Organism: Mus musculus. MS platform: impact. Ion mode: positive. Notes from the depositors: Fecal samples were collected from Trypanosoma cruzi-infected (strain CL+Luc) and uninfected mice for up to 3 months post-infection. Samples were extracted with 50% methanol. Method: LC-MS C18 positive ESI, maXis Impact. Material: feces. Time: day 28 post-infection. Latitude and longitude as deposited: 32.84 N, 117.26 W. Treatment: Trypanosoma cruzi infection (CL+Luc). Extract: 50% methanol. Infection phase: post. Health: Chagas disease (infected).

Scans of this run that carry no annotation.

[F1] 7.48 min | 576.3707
87.0490  1 | 103.0822  1 | 117.0943  2 | 131.0746  5 | 408.3341  1 | 540.3581  19 | 540.8647  11 | 541.3594  6 | 572.8448  1 | 573.3695  3 | 576.3704  100

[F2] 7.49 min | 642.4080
81.0369  2 | 103.0441  2 | 115.0786  2 | 117.0964  3 | 131.0719  3 | 157.1267  1 | 165.0925  3 | 175.1387  3 | 199.0191  1 | 233.1759  2 | 279.2355  1 | 321.2473  1 | 365.1961  2 | 373.1971  1 | 391.1924  3 | 449.2400  2 | 469.3711  6 | 470.3771  2 | 507.2728  1 | 606.4034  5 | 606.8936  3 | 607.4067  2 | 613.4030  2 | 614.4130  1 | 623.3595  2 | 625.4203  1 | 640.3557  1 | 642.4094  100

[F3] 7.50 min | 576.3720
109.1055  1 | 115.0811  1 | 117.0951  3 | 131.0724  4 | 149.1367  1 | 189.1144  1 | 371.2440  1 | 433.2464  1 | 540.3621  9 | 540.8595  7 | 541.3632  3 | 541.8712  1 | 547.3743  2 | 547.8646  1 | 573.3596  2 | 576.3687  100

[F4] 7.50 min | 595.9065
87.0503  22 | 99.0848  26 | 103.0427  14 | 103.0795  21 | 117.0953  92 | 131.0737  68 | 155.0412  22 | 175.0591  16 | 175.1375  40 | 233.1792  23 | 275.2082  16 | 303.1448  28 | 313.1992  17 | 343.1798  17 | 419.2317  18 | 429.2881  16 | 477.2711  26 | 487.3298  15 | 535.3017  16 | 562.3737  100 | 562.8688  56 | 569.3787  41 | 569.8815  15 | 592.3887  23 | 592.9019  18 | 593.3379  15 | 593.3903  17 | 594.3582  24

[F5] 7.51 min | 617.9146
81.0402  18 | 99.0843  42 | 103.0434  27 | 117.0951  64 | 131.0736  38 | 133.0904  27 | 165.0952  19 | 175.1364  50 | 230.1264  20 | 233.1773  31 | 331.2138  20 | 405.2073  30 | 463.2509  27 | 579.3367  27 | 584.3848  100 | 584.8890  72 | 585.3838  34 | 591.3903  50 | 591.8924  36 | 614.4019  58 | 614.9114  49 | 615.4111  46 | 616.3624  35

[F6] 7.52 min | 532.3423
131.0743  8 | 132.0794  2 | 174.1005  1 | 175.1330  2 | 194.1141  1 | 230.1258  1 | 259.1421  2 | 273.1717  1 | 389.2531  2 | 390.2563  1 | 403.2343  1 | 429.2830  1 | 467.3142  2 | 496.2166  2 | 496.2649  2 | 496.3334  47 | 496.8341  30 | 497.3346  8 | 497.8390  2 | 529.2876  1 | 529.3497  2 | 530.3522  1 | 532.3436  100

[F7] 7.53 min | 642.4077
87.0473  2 | 117.0942  4 | 131.0747  3 | 158.0796  2 | 165.0950  5 | 175.1377  3 | 197.1427  2 | 214.1441  2 | 233.1769  2 | 279.2359  3 | 333.1504  2 | 333.2415  4 | 365.1928  1 | 469.3670  6 | 470.3672  1 | 565.3115  1 | 595.3419  1 | 606.3951  6 | 606.9022  3 | 607.3590  2 | 613.4031  4 | 613.9119  1 | 617.3552  2 | 623.3663  2 | 639.3958  2 | 640.3701  2 | 642.4091  100

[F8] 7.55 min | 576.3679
99.0829  1 | 103.0412  1 | 117.0944  2 | 131.0730  1 | 157.1039  1 | 161.0848  1 | 175.1369  2 | 217.1975  1 | 233.1767  1 | 253.2198  1 | 313.2013  1 | 317.1613  1 | 375.2014  1 | 389.2471  1 | 433.2407  2 | 434.2439  1 | 491.2865  2 | 540.3588  2 | 540.8576  2 | 541.3583  1 | 547.3671  2 | 547.8721  1 | 548.3765  1 | 549.3254  1 | 573.3711  1 | 576.3679  100

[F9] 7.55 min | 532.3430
117.0933  2 | 131.0743  10 | 175.1387  2 | 230.1146  1 | 259.1459  1 | 327.1783  1 | 403.2336  2 | 461.2794  1 | 496.3327  46 | 496.8317  25 | 497.3347  11 | 497.8333  3 | 529.3539  2 | 530.3185  1 | 532.3434  100

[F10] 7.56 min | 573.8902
103.0431  52 | 104.1110  17 | 115.0795  22 | 117.0930  41 | 133.0887  19 | 175.1364  44 | 179.0981  16 | 194.1120  17 | 217.1982  22 | 235.2063  22 | 255.1606  15 | 276.0678  20 | 313.2020  26 | 317.1646  15 | 331.2111  16 | 375.2040  47 | 383.2269  16 | 433.2421  54 | 489.2737  19 | 491.2895  38 | 540.3578  65 | 540.8619  43 | 547.3690  100 | 547.8657  22 | 548.3754  33 | 549.3314  23 | 570.3879  24 | 571.3940  18

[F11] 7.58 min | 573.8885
103.0429  95 | 115.0798  44 | 117.0928  100 | 157.1071  30 | 157.1272  34 | 175.1368  87 | 217.1956  30 | 233.1765  56 | 317.1537  39 | 331.2116  36 | 357.1984  32 | 375.1984  47 | 389.2550  43 | 433.2401  77 | 491.2847  47 | 492.2911  40 | 540.3632  92 | 547.3596  73 | 547.8718  47 | 549.3258  52 | 570.3811  65

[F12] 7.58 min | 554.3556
99.0856  1 | 117.0941  3 | 131.0748  3 | 135.1189  1 | 157.1276  1 | 175.1356  2 | 313.2765  1 | 389.2173  2 | 389.2585  1 | 518.3427  7 | 518.8384  3 | 519.3466  2 | 525.3531  4 | 525.8521  5 | 554.3547  100

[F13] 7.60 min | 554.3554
87.0463  1 | 117.0606  1 | 117.0960  2 | 131.0761  1 | 133.0880  1 | 142.9403  1 | 151.0766  1 | 175.1345  1 | 234.1834  1 | 331.1726  1 | 389.2104  1 | 447.2579  1 | 505.3079  2 | 518.3396  3 | 518.8482  1 | 519.3530  1 | 525.3515  5 | 525.8530  4 | 526.3537  1 | 554.3554  100

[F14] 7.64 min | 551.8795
117.0591  31 | 117.0926  51 | 131.0744  40 | 175.1357  45 | 252.1332  19 | 313.1974  28 | 331.1728  15 | 371.2432  20 | 389.2158  43 | 447.2645  24 | 487.3250  23 | 505.2986  33 | 518.3417  31 | 525.3507  100 | 525.8496  52 | 526.3621  15 | 526.8474  15 | 548.3727  15

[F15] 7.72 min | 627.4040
87.0496  1 | 99.0855  1 | 103.0433  1 | 117.0950  2 | 131.0750  1 | 147.0721  1 | 157.1057  1 | 175.1383  2 | 186.1297  1 | 233.1793  2 | 255.1590  1 | 313.2037  1 | 317.1834  2 | 335.1931  2 | 361.1851  1 | 389.2565  1 | 477.2666  1 | 535.3069  1 | 591.3923  2 | 591.9020  1 | 592.3965  1 | 593.3458  1 | 598.4100  2 | 598.9046  1 | 599.4119  1 | 627.4030  100

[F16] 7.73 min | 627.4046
87.0499  1 | 99.0840  1 | 103.0429  1 | 115.0806  1 | 117.0947  4 | 131.0744  1 | 147.0688  1 | 175.1370  3 | 186.1264  1 | 233.1748  1 | 303.1458  1 | 313.1991  1 | 317.1824  2 | 335.1935  2 | 361.1881  2 | 389.2505  1 | 419.2256  2 | 477.2663  1 | 535.3138  1 | 591.3911  2 | 591.8914  1 | 592.3975  1 | 593.3480  2 | 598.4008  1 | 598.8978  1 | 599.4095  1 | 625.4081  1 | 627.4043  100

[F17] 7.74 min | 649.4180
99.0846  1 | 103.0413  1 | 117.0944  3 | 131.0760  1 | 157.1073  1 | 175.1383  2 | 186.1274  1 | 233.1797  2 | 331.2116  1 | 335.2602  8 | 336.2598  2 | 347.1678  1 | 371.2483  1 | 389.2546  1 | 405.2118  1 | 463.2645  1 | 471.3809  2 | 579.3331  1 | 580.3397  1 | 613.4084  1 | 613.9044  1 | 620.4226  3 | 620.9325  1 | 637.3814  2 | 646.4720  2 | 647.3658  1 | 647.4376  3 | 649.4167  100

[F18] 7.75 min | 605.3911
99.0858  1 | 103.0445  1 | 108.0896  1 | 117.0958  4 | 131.0729  1 | 157.1095  1 | 157.1250  1 | 165.0956  5 | 166.0954  1 | 175.1369  2 | 233.1776  1 | 277.2187  1 | 317.1562  1 | 371.2437  1 | 375.1996  1 | 389.2503  1 | 433.2417  1 | 434.2480  1 | 491.2890  1 | 549.3268  2 | 550.3337  1 | 569.3804  1 | 569.8830  1 | 576.3926  2 | 576.8824  1 | 602.3792  1 | 603.4086  1 | 605.3904  100

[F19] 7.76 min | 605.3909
87.0479  1 | 103.0441  1 | 117.0954  2 | 157.1242  1 | 165.0944  5 | 175.1369  2 | 233.1776  1 | 277.2184  1 | 317.1577  1 | 331.2143  1 | 375.2007  2 | 376.2065  1 | 389.2523  1 | 431.3900  1 | 433.2427  2 | 447.2953  1 | 487.3259  1 | 491.2848  1 | 547.3625  1 | 549.3228  1 | 569.3643  1 | 569.3932  1 | 569.8814  1 | 576.3889  2 | 576.8867  3 | 577.3979  1 | 603.4251  1 | 605.3896  100

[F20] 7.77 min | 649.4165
115.0798  2 | 117.0955  4 | 131.0737  3 | 133.0924  2 | 157.1037  1 | 157.1262  2 | 175.1354  5 | 335.2588  30 | 336.2614  4 | 337.2603  1 | 389.2589  2 | 463.2578  3 | 471.3800  3 | 472.3824  3 | 579.3390  4 | 613.4029  3 | 620.4123  2 | 620.9152  2 | 637.3804  2 | 646.4011  1 | 646.4730  2 | 647.4452  5 | 649.4159  100

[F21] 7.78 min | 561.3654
99.0856  2 | 103.0796  2 | 117.0924  2 | 131.0733  8 | 175.1354  2 | 176.1411  2 | 327.1877  3 | 389.2505  2 | 403.2243  2 | 505.3341  1 | 525.3522  40 | 525.7928  2 | 525.8540  23 | 526.3146  2 | 526.3568  14 | 526.8613  2 | 558.0237  2 | 558.3619  4 | 558.6949  2 | 559.3134  2 | 559.3724  3 | 561.3632  100

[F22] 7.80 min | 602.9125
87.0507  30 | 99.0836  31 | 103.0433  56 | 115.0812  32 | 117.0953  100 | 131.0745  22 | 161.0851  40 | 165.0940  37 | 175.1361  40 | 186.1269  22 | 233.1775  25 | 331.2155  25 | 371.2429  32 | 375.1986  48 | 389.2611  32 | 433.2470  54 | 447.2946  23 | 491.2822  41 | 505.3317  20 | 549.3220  32 | 569.3782  39 | 569.8700  39 | 576.3839  57 | 576.8851  46 | 577.3906  24 | 599.3990  69 | 599.8970  31 | 601.3638  41

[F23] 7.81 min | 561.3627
117.0933  3 | 131.0743  5 | 157.1234  2 | 175.1387  2 | 389.2526  2 | 447.2993  3 | 525.3559  44 | 525.8521  20 | 526.3580  9 | 558.0231  5 | 558.3568  12 | 558.6406  2 | 558.6932  5 | 559.0239  2 | 559.3226  3 | 559.3792  4 | 561.3618  100

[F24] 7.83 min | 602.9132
87.0491  22 | 103.0432  34 | 115.0790  20 | 117.0938  100 | 125.1001  24 | 157.1273  40 | 175.1393  41 | 317.1600  45 | 331.2124  23 | 389.2545  27 | 433.2455  46 | 447.2881  27 | 491.2787  35 | 548.3110  20 | 569.3755  57 | 569.8763  29 | 576.4028  33 | 576.8905  21 | 599.4086  44 | 599.9050  49 | 601.4118  32

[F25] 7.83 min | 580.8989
108.0863  13 | 115.0766  18 | 117.0576  33 | 117.0950  28 | 131.0730  14 | 145.0923  14 | 157.1068  12 | 175.1350  26 | 233.1388  13 | 233.1811  22 | 273.1359  11 | 313.2020  31 | 331.1729  13 | 372.2477  15 | 389.2143  43 | 389.2587  17 | 429.2411  13 | 447.2555  30 | 447.3004  24 | 505.3042  22 | 547.3602  22 | 554.3735  100 | 554.8760  59 | 555.3790  30 | 563.3408  19 | 577.3760  22 | 577.8907  13 | 579.3439  28

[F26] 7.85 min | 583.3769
117.0585  1 | 117.0956  2 | 157.1249  1 | 175.1365  2 | 186.1168  1 | 233.1770  1 | 273.1339  1 | 301.1604  1 | 313.2059  1 | 331.1759  1 | 331.2079  2 | 371.2059  1 | 389.2164  2 | 389.2520  1 | 447.2629  1 | 447.2836  2 | 505.3147  2 | 506.2974  1 | 526.3548  1 | 547.3644  1 | 547.8760  1 | 554.3741  4 | 554.8751  4 | 555.3721  1 | 555.8766  1 | 563.3405  1 | 564.3748  1 | 583.3774  100

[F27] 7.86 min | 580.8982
81.0362  20 | 87.0483  19 | 108.0920  18 | 117.0594  53 | 117.0961  78 | 157.1256  26 | 175.0996  22 | 175.1374  39 | 223.1185  19 | 291.2202  16 | 301.1594  26 | 313.1970  38 | 331.1739  26 | 389.2146  51 | 389.2494  26 | 390.2415  16 | 447.2575  70 | 447.2961  20 | 505.2994  61 | 525.3494  30 | 545.3721  19 | 547.3772  23 | 547.8622  17 | 554.3721  100 | 554.8814  63 | 563.3424  27 | 564.3475  18 | 577.3954  20

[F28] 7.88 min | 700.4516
99.0840  1 | 108.0916  1 | 117.0952  7 | 118.0992  1 | 131.0726  3 | 133.0887  1 | 137.1114  1 | 157.1285  2 | 175.1364  5 | 186.1300  3 | 233.1809  1 | 313.2027  2 | 389.2493  2 | 391.1903  1 | 447.2933  1 | 449.2399  2 | 507.2726  2 | 565.3232  3 | 653.4188  1 | 664.4443  2 | 664.9385  3 | 671.4530  2 | 671.9447  1 | 681.4083  2 | 700.4503  100

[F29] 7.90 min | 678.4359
81.0351  2 | 87.0493  2 | 103.0455  1 | 103.0776  1 | 115.0796  2 | 117.0951  6 | 131.0732  1 | 175.1374  3 | 186.1309  1 | 189.1205  1 | 233.1793  2 | 331.2149  2 | 347.1707  1 | 371.2418  1 | 389.2562  2 | 405.2134  1 | 429.2955  1 | 447.2904  1 | 521.2935  2 | 637.3774  2 | 642.4206  1 | 642.9295  3 | 643.4202  1 | 649.4423  2 | 649.9352  2 | 675.4400  2 | 676.4162  3 | 678.4363  100

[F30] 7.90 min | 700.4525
81.0357  1 | 87.0472  1 | 99.0849  1 | 108.0911  1 | 117.0943  5 | 133.0886  1 | 157.1058  1 | 157.1277  1 | 175.1362  2 | 176.1391  1 | 233.1783  2 | 273.1850  1 | 313.1967  1 | 333.1540  1 | 371.2516  1 | 389.2493  1 | 391.1960  1 | 447.2910  2 | 449.2375  1 | 507.2833  2 | 565.3179  2 | 623.3633  1 | 664.9427  1 | 671.4481  1 | 671.9478  1 | 672.4479  1 | 681.4088  2 | 700.4502  100

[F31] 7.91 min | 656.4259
87.0495  2 | 108.0876  1 | 117.0949  3 | 131.0736  2 | 157.1109  2 | 175.1381  3 | 186.1285  1 | 233.1764  2 | 255.1627  1 | 291.2135  1 | 313.1981  1 | 371.2382  1 | 389.2570  1 | 419.2248  1 | 447.3013  1 | 477.2682  1 | 505.3312  1 | 535.3126  1 | 593.3591  2 | 596.3837  1 | 620.4174  3 | 620.9150  3 | 621.4080  2 | 627.9131  1 | 651.3889  2 | 653.3639  1 | 654.4130  1 | 656.4241  100

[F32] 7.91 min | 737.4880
86.1015  12 | 116.0741  7 | 117.0952  5 | 120.0848  8 | 133.0879  2 | 157.1071  2 | 157.1264  4 | 175.1347  5 | 186.1269  3 | 233.1708  6 | 263.1425  11 | 264.1440  3 | 331.2180  2 | 346.2753  2 | 349.1862  2 | 371.2451  2 | 407.2255  2 | 447.3010  2 | 459.3577  12 | 460.3615  2 | 477.3694  2 | 581.3627  2 | 697.4390  3 | 733.9547  3 | 734.4581  4 | 734.9279  3 | 735.4865  7 | 737.4869  100

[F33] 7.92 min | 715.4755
87.0468  2 | 99.0841  2 | 117.0951  10 | 131.0712  2 | 133.0901  3 | 175.1366  6 | 186.1225  3 | 215.1475  1 | 233.1807  3 | 255.1579  1 | 306.2851  4 | 307.2892  1 | 308.2954  2 | 313.2057  1 | 389.2552  2 | 421.2452  2 | 429.2819  1 | 447.2905  1 | 537.3291  1 | 551.3018  1 | 595.3665  1 | 653.4115  3 | 667.4008  2 | 711.4492  2 | 711.9417  7 | 712.4505  5 | 712.9553  2 | 715.4736  100

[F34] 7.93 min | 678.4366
99.0845  1 | 103.0428  1 | 108.0905  1 | 117.0953  4 | 131.0727  1 | 157.1233  1 | 165.0886  1 | 175.1348  4 | 186.1280  2 | 233.1757  2 | 313.2057  1 | 329.1645  1 | 331.2180  1 | 347.1728  2 | 371.2487  1 | 389.2520  2 | 405.2189  2 | 447.2960  1 | 463.2552  1 | 521.2922  2 | 579.3406  2 | 637.3694  1 | 642.4240  2 | 642.9338  1 | 649.4376  2 | 649.9431  2 | 676.4077  2 | 678.4368  100

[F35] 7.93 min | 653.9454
99.0846  45 | 103.0420  70 | 108.0905  41 | 115.0799  42 | 117.0945  98 | 157.1271  41 | 175.1362  100 | 176.1413  29 | 186.1292  83 | 233.1767  62 | 313.2013  45 | 331.2026  35 | 361.1901  46 | 371.2421  41 | 389.2525  66 | 419.2291  67 | 477.2652  52 | 478.2677  30 | 535.3086  46 | 593.3577  45 | 620.4111  41 | 620.9112  33 | 621.4185  28 | 627.4237  73 | 627.9238  51 | 650.4374  85 | 651.3946  86 | 652.3926  37

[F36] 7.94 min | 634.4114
99.0858  1 | 103.0444  2 | 117.0950  4 | 131.0743  1 | 157.1301  1 | 161.0833  1 | 175.1374  3 | 233.1779  1 | 255.1600  1 | 313.2000  1 | 317.1608  1 | 337.2371  3 | 353.2333  2 | 375.2021  2 | 376.2019  1 | 389.2515  1 | 433.2473  2 | 491.2784  1 | 549.3216  2 | 598.3995  3 | 605.4095  1 | 605.9103  1 | 607.3591  1 | 631.3815  1 | 631.4476  3 | 632.4091  1 | 632.4647  1 | 634.4102  100

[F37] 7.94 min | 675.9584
103.0443  13 | 117.0955  49 | 131.0736  20 | 157.1103  16 | 163.1020  14 | 175.1389  37 | 186.1268  17 | 191.0941  15 | 215.1525  11 | 233.1763  47 | 313.1951  12 | 347.1682  21 | 371.2372  12 | 389.2490  14 | 405.2156  20 | 463.2526  24 | 505.3406  16 | 521.2842  21 | 579.3329  31 | 637.3738  19 | 642.4087  22 | 642.9321  19 | 649.4433  19 | 649.9373  23 | 671.9589  14 | 672.4494  100 | 672.9539  42 | 673.4449  14

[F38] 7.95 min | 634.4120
81.0359  1 | 87.0491  1 | 99.0849  2 | 103.0439  2 | 115.0787  1 | 117.0951  3 | 131.0735  1 | 157.1276  1 | 175.1364  3 | 233.1759  2 | 313.2060  1 | 317.1613  1 | 337.2368  1 | 353.2333  1 | 375.1972  1 | 433.2429  2 | 447.2957  1 | 491.2873  2 | 549.3240  2 | 598.3998  1 | 598.8956  1 | 599.3964  1 | 605.4059  2 | 605.9113  2 | 607.3726  2 | 631.4478  2 | 632.4554  1 | 634.4114  100

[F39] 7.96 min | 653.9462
99.0844  25 | 103.0433  52 | 115.0780  36 | 117.0949  95 | 147.0697  30 | 157.1070  48 | 157.1255  29 | 175.1356  100 | 186.1274  32 | 233.1822  32 | 313.2010  24 | 361.1873  49 | 371.2473  22 | 389.2538  37 | 419.2264  33 | 420.2289  24 | 477.2683  58 | 487.3251  22 | 535.3048  44 | 593.3515  47 | 620.4063  25 | 621.4133  24 | 627.4265  30 | 627.9220  30 | 650.4421  83 | 650.9385  46 | 651.3936  76 | 652.4006  44

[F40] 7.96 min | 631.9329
87.0485  32 | 99.0853  31 | 103.0433  47 | 115.0787  25 | 117.0942  100 | 157.1251  46 | 161.0858  39 | 175.1369  93 | 176.1386  19 | 219.1247  20 | 233.1776  39 | 317.1608  27 | 331.2113  21 | 337.2380  33 | 375.2009  32 | 389.2555  36 | 429.2862  18 | 433.2415  46 | 447.2891  24 | 491.2807  30 | 549.3245  31 | 605.4044  92 | 605.9116  78 | 608.3651  20 | 628.4079  45 | 628.9083  22 | 629.4396  42 | 630.3785  22

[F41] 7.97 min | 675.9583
103.0424  16 | 108.0892  7 | 117.0948  40 | 131.0740  13 | 157.1084  10 | 175.1360  22 | 233.1760  11 | 313.1967  7 | 331.2113  7 | 347.1725  10 | 389.2647  10 | 405.2162  12 | 463.2470  10 | 521.2947  14 | 579.3220  9 | 637.3824  9 | 642.4141  10 | 645.8869  7 | 649.4265  11 | 649.9416  20 | 671.4549  7 | 671.9550  20 | 672.4504  100 | 672.9524  63 | 673.4498  20 | 674.4200  13

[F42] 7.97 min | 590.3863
117.0955  5 | 121.1062  2 | 131.0739  7 | 132.0785  2 | 175.1362  3 | 327.1763  2 | 403.2347  2 | 447.2960  3 | 532.6906  2 | 533.0121  2 | 554.3732  38 | 554.7806  2 | 554.8747  24 | 555.3704  9 | 563.3774  3 | 564.3725  2 | 587.3972  3 | 588.4062  2 | 590.3846  100

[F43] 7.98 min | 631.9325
87.0481  35 | 103.0443  44 | 108.0883  24 | 115.0807  23 | 117.0947  100 | 131.0754  24 | 157.1067  27 | 157.1242  22 | 161.0846  29 | 175.1371  59 | 313.2050  29 | 317.1594  31 | 331.2133  24 | 337.2389  24 | 375.1999  86 | 389.2517  44 | 433.2469  47 | 447.2996  24 | 487.3221  22 | 491.2849  60 | 549.3293  35 | 605.4098  80 | 605.9130  61 | 607.3683  37 | 608.3721  27 | 628.4286  49 | 628.9124  31 | 629.4312  39

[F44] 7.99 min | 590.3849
117.0965  3 | 131.0738  5 | 175.1362  2 | 255.1574  1 | 331.2095  2 | 389.2462  2 | 429.2799  2 | 443.2754  2 | 532.6766  2 | 533.0146  3 | 554.3734  33 | 554.8762  28 | 555.3814  7 | 555.8672  2 | 587.4058  3 | 590.3838  100

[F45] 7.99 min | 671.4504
89.0635  2 | 99.0851  2 | 117.0956  7 | 131.0747  6 | 157.1092  4 | 163.1011  2 | 175.1370  3 | 233.1788  4 | 347.1728  2 | 389.2491  3 | 507.3109  2 | 521.2885  2 | 579.3275  2 | 610.7347  3 | 623.3925  3 | 624.3997  2 | 634.4102  5 | 634.9108  3 | 667.9142  5 | 668.4222  5 | 668.9376  3 | 669.4199  3 | 671.4472  100

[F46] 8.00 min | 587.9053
89.0637  12 | 117.0939  11 | 131.0748  23 | 133.0907  9 | 147.1179  6 | 157.1252  6 | 175.1380  8 | 313.2009  10 | 331.2045  6 | 343.1932  7 | 389.2511  14 | 461.2744  6 | 554.2999  10 | 554.3710  100 | 554.8739  57 | 555.3738  32 | 555.8769  7 | 584.3778  8 | 584.8770  12 | 585.3802  9

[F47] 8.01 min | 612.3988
87.0483  2 | 99.0835  1 | 107.0877  2 | 108.0910  1 | 115.0798  2 | 117.0593  1 | 117.0942  5 | 131.0742  3 | 137.1076  1 | 175.1376  2 | 184.0799  1 | 233.1733  1 | 279.2337  3 | 331.1701  2 | 389.2177  1 | 447.2639  3 | 447.2905  2 | 487.3333  1 | 503.3290  1 | 552.3699  1 | 563.3419  2 | 576.3895  2 | 576.8889  1 | 583.3920  3 | 583.8996  2 | 584.3879  1 | 610.3531  1 | 612.3976  100

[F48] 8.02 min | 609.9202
108.0910  22 | 117.0594  23 | 117.0953  63 | 131.0722  24 | 157.1274  19 | 175.1375  43 | 233.1791  19 | 279.2342  24 | 313.1957  19 | 331.1728  34 | 331.2078  30 | 389.2166  21 | 447.2521  25 | 505.2958  53 | 547.6912  20 | 548.0206  32 | 548.3623  21 | 552.0273  17 | 552.6967  18 | 576.3915  25 | 576.8878  27 | 583.3953  100 | 583.9001  77 | 606.4042  21 | 606.7229  49 | 607.0609  28 | 607.3871  34 | 608.3632  18

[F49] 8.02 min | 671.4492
59.0564  4 | 99.0861  3 | 103.0421  5 | 117.0931  10 | 131.0747  9 | 157.1070  3 | 175.1361  10 | 233.1787  8 | 242.2902  4 | 367.1984  4 | 525.3597  3 | 634.4144  12 | 634.9177  11 | 635.4228  6 | 637.4004  4 | 667.9143  9 | 668.4285  5 | 668.9191  5 | 669.4185  5 | 671.4459  100

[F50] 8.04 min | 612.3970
81.0352  1 | 95.0921  1 | 117.0582  2 | 117.0940  3 | 157.1242  1 | 175.1359  2 | 233.1790  1 | 279.2343  2 | 280.2401  1 | 313.1983  1 | 331.1776  1 | 331.2113  1 | 371.2442  1 | 389.2209  1 | 389.2499  1 | 390.2197  1 | 447.2706  1 | 487.3096  1 | 505.3032  2 | 552.0271  1 | 563.3514  1 | 574.3901  1 | 576.3860  1 | 583.3975  6 | 583.8959  2 | 584.4001  1 | 584.8970  1 | 612.3978  100

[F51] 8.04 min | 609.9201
87.0482  20 | 99.0853  24 | 108.0900  20 | 117.0585  45 | 117.0951  81 | 118.0998  22 | 131.0747  17 | 157.1053  21 | 175.1367  54 | 233.1791  39 | 279.2382  28 | 313.2017  23 | 331.1761  18 | 331.2184  21 | 371.2483  19 | 389.2181  66 | 447.2541  47 | 505.3095  30 | 563.3491  26 | 576.3879  19 | 583.3966  100 | 583.8942  40 | 606.4089  18 | 606.7202  23 | 606.8876  15 | 607.0549  39 | 607.3754  17 | 607.4112  15
